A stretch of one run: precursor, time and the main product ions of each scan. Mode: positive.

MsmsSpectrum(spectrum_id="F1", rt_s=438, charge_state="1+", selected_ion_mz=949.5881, mz=[86.0970,125.0000,184.0734,185.0769], intensity=[18.15,11.43,100.00,5.58])

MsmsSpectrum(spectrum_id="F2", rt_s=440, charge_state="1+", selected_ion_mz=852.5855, mz=[60.0816,86.0970,125.0000,184.0734,185.0766,852.5878], intensity=[3.80,19.57,9.66,100.00,2.97,11.40])

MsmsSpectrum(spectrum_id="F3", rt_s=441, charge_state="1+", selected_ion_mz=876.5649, mz=[86.0970,125.0000,146.9819,184.0733,185.0770,588.3435,876.5725], intensity=[18.79,10.39,2.89,100.00,2.83,3.16,9.77])

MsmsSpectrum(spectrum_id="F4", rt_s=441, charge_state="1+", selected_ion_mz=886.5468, mz=[86.0971,104.1075,125.0001,184.0734,185.0773,219.1746,782.5683,850.5712,851.5659,886.5424], intensity=[19.74,3.56,11.15,100.00,3.59,2.06,2.57,4.77,2.02,5.63])

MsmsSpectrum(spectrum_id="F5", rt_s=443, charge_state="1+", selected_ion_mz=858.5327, mz=[60.0816,86.0971,125.0001,184.0734,185.0770,784.5856,785.5893,858.5369], intensity=[3.58,19.26,11.10,100.00,7.91,4.89,3.23,3.37])

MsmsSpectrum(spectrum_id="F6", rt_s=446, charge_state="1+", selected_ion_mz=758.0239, mz=[60.0816,86.0971,125.0001,184.0734], intensity=[3.51,18.42,9.94,100.00])

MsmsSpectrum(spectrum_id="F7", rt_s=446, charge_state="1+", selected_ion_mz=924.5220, mz=[71.0737,86.0970,125.0001,184.0734,185.0770,924.5238], intensity=[2.43,18.84,10.78,100.00,6.32,15.60])

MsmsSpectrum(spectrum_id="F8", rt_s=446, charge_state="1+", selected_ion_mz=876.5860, mz=[86.0971,125.0001,184.0734,185.0770,876.5793], intensity=[17.14,10.56,100.00,3.40,9.75])

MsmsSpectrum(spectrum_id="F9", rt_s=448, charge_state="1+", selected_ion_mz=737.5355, mz=[60.0816,86.0971,125.0000,184.0734,185.0768,554.4698,555.4726], intensity=[3.02,12.56,7.66,100.00,3.26,13.38,2.80])

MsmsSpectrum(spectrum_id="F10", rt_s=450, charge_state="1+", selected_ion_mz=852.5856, mz=[60.0816,86.0970,125.0001,184.0733,185.0770,852.5867], intensity=[3.26,18.04,10.00,100.00,2.64,12.89])

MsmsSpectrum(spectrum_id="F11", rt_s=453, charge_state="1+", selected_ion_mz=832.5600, mz=[60.0816,86.0970,104.1076,125.0001,184.0734,185.0770,544.3405,832.5585], intensity=[3.78,18.08,2.23,11.05,100.00,7.03,3.67,3.31])

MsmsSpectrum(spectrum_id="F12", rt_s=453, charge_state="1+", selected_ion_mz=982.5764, mz=[71.0737,86.0971,104.1075,125.0000,184.0734,185.0767,923.5273,924.5239,925.5247], intensity=[2.17,18.93,2.14,12.05,100.00,5.17,3.61,20.48,7.15])

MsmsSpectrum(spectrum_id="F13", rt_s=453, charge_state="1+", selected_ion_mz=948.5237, mz=[71.0738,86.0971,125.0001,146.9820,184.0734,185.0770,653.5130,654.5172,948.5101], intensity=[2.85,24.04,12.30,5.92,100.00,6.49,2.94,2.64,15.94])

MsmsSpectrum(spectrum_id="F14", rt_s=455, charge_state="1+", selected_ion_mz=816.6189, mz=[60.0816,86.0970,125.0000,184.0733,185.0770,758.5687,759.5723], intensity=[3.10,16.08,8.16,100.00,3.56,17.88,5.79])

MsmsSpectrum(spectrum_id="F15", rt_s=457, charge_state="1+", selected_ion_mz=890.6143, mz=[86.0970,125.0001,184.0734,185.0771,544.3404,832.5524,833.5619], intensity=[16.77,8.72,100.00,4.27,3.09,11.02,3.40])

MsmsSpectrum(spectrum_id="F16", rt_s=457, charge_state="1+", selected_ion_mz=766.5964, mz=[60.0816,86.0971,104.1072,125.0002,184.0735,185.0767,496.3401,497.3442,734.5693], intensity=[2.98,13.24,2.02,7.28,100.00,2.91,18.63,2.99,2.99])

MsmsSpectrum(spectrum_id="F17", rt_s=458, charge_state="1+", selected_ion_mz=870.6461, mz=[86.0970,104.1074,124.9999,184.0734,185.0769,812.5927,813.5966], intensity=[18.48,2.36,10.47,100.00,5.80,12.27,3.97])

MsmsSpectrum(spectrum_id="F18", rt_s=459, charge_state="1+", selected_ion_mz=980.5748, mz=[86.0971,125.0001,184.0735,185.0771,922.5251,923.5266], intensity=[19.42,10.01,100.00,2.74,25.68,9.15])

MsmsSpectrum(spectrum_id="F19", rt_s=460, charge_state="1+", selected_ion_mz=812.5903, mz=[60.0816,86.0971,125.0000,184.0734,185.0772,812.5934], intensity=[3.20,16.54,9.51,100.00,2.99,10.91])

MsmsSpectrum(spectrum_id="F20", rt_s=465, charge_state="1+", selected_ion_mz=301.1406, mz=[81.0707,102.0921,106.0660,282.1340,301.1417], intensity=[2.28,4.26,11.72,2.17,100.00])

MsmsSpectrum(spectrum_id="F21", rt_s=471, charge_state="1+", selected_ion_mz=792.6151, mz=[59.0612,60.0817,86.0970,104.1074,125.0000,184.0734,185.0772,522.3560,523.3596,760.5882], intensity=[4.37,2.95,17.72,2.04,8.88,100.00,2.98,13.89,2.45,3.06])

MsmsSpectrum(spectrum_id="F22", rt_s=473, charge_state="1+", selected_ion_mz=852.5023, mz=[60.0816,71.0737,86.0970,125.0000,146.9818,184.0733,185.0774,597.4849,793.4304,852.4966], intensity=[3.74,3.89,35.13,9.64,31.52,100.00,4.66,9.93,6.98,23.65])

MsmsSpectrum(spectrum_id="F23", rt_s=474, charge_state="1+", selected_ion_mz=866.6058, mz=[60.0816,86.0970,125.0001,184.0734,185.0771,520.3408,808.5681,809.5723], intensity=[2.56,16.21,9.03,100.00,3.39,2.16,12.18,4.17])

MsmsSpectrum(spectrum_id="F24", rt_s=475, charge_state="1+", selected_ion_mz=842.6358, mz=[59.0612,60.0816,86.0970,125.0001,184.0734,185.0769,784.5853,785.5889], intensity=[3.58,2.82,15.99,7.81,100.00,2.86,16.53,4.24])

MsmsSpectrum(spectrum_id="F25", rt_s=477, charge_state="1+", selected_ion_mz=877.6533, mz=[86.0970,125.0000,184.0733,185.0770,877.6528], intensity=[18.14,10.02,100.00,3.27,3.65])

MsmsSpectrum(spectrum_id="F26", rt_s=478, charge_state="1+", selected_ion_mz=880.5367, mz=[86.0970,125.0000,184.0733,185.0769,186.0780], intensity=[18.10,11.09,100.00,7.67,2.05])

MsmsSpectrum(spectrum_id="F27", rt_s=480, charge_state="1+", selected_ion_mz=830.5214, mz=[60.0816,86.0970,124.9999,184.0733,185.0771,830.5226], intensity=[3.54,17.57,9.98,100.00,2.49,11.63])

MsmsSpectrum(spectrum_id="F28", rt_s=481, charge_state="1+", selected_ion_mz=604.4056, mz=[59.0612,60.0453,60.0645,512.4437,530.4541,531.4570,566.4294,567.4326,568.4317,604.4048], intensity=[100.00,4.77,2.70,2.75,21.66,10.11,3.66,2.90,4.56,56.98])

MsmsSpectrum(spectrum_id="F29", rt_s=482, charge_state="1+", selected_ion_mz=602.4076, mz=[59.0612,60.0451,95.0859,280.2628,316.2407,526.4394,530.4547,531.4580,566.4313,602.4064], intensity=[100.00,4.19,4.12,8.60,8.62,10.17,29.37,6.81,6.50,80.96])

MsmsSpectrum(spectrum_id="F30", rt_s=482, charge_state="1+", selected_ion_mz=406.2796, mz=[59.0614,63.9869,129.0185,184.0746,185.0808,201.1602,215.1607,232.9431,259.1539,340.7771], intensity=[28.47,7.37,100.00,36.06,81.93,7.62,7.69,8.32,63.53,6.84])

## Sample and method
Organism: Homo sapiens
Preparation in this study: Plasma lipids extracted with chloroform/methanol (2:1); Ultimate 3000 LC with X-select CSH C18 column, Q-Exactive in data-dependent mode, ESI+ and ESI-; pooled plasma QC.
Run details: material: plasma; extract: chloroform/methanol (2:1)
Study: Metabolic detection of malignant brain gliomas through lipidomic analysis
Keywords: Malignant brain gliomas, Lipidomics
